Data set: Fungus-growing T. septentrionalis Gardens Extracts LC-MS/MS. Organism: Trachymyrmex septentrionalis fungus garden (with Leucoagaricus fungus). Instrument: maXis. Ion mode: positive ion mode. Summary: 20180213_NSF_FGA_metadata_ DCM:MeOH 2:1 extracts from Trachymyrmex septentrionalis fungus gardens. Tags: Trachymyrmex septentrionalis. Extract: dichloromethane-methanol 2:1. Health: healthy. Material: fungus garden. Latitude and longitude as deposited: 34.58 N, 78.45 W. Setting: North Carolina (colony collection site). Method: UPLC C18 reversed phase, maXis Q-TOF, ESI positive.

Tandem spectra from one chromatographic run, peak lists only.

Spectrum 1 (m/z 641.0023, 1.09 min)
# moderate
604.042	583.040	426.952	480.835	353.953	479.984
# intense
602.034	603.017	640.999	435.921

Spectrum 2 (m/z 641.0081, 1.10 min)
# moderate
601.970	641.007	562.028	622.093	233.059	341.107	540.023	225.988	419.997
# intense
602.036

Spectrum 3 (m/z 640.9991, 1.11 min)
# moderate
641.001	582.011	603.036	415.991	431.518	334.786	597.962	542.301	289.021
# intense
602.027

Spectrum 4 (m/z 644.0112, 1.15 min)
# moderate
359.121	300.995	436.992	510.058	301.983	459.869	394.001	377.015
# intense
644.005	602.031

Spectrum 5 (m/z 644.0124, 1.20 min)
# moderate
320.030	639.964	307.381	351.104	460.989	582.015	542.018
# intense
644.005	602.016	518.006

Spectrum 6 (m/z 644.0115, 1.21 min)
# moderate
603.023	518.010	290.045	639.978	540.001	397.968	365.158	499.985
# intense
644.019	602.033

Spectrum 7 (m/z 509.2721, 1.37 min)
# faint
317.101	175.121
# moderate
444.987	251.176	340.767	469.199	382.970	418.166	249.197
# intense
249.163

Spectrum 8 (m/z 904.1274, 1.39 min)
# moderate
460.552	372.038	540.581	359.030	284.101	645.998	316.921
# intense
643.999	283.104	281.203

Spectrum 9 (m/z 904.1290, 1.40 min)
# faint
327.133	400.985	863.158	544.141	221.080
# moderate
645.016	618.473	363.086
# intense
644.012	283.106

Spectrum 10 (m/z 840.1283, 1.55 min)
# faint
252.904	144.086	721.944
# moderate
622.019	645.021	219.052	479.560	219.110	408.975
# intense
644.010

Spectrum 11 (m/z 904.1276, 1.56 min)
# moderate
283.108	637.987	526.175	419.018	571.088	284.099	433.006	278.888
# intense
644.013	705.991

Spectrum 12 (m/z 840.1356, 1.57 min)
# moderate
144.081	623.035	668.949	455.995	250.950	583.343	237.114	529.997
# intense
644.004	622.031
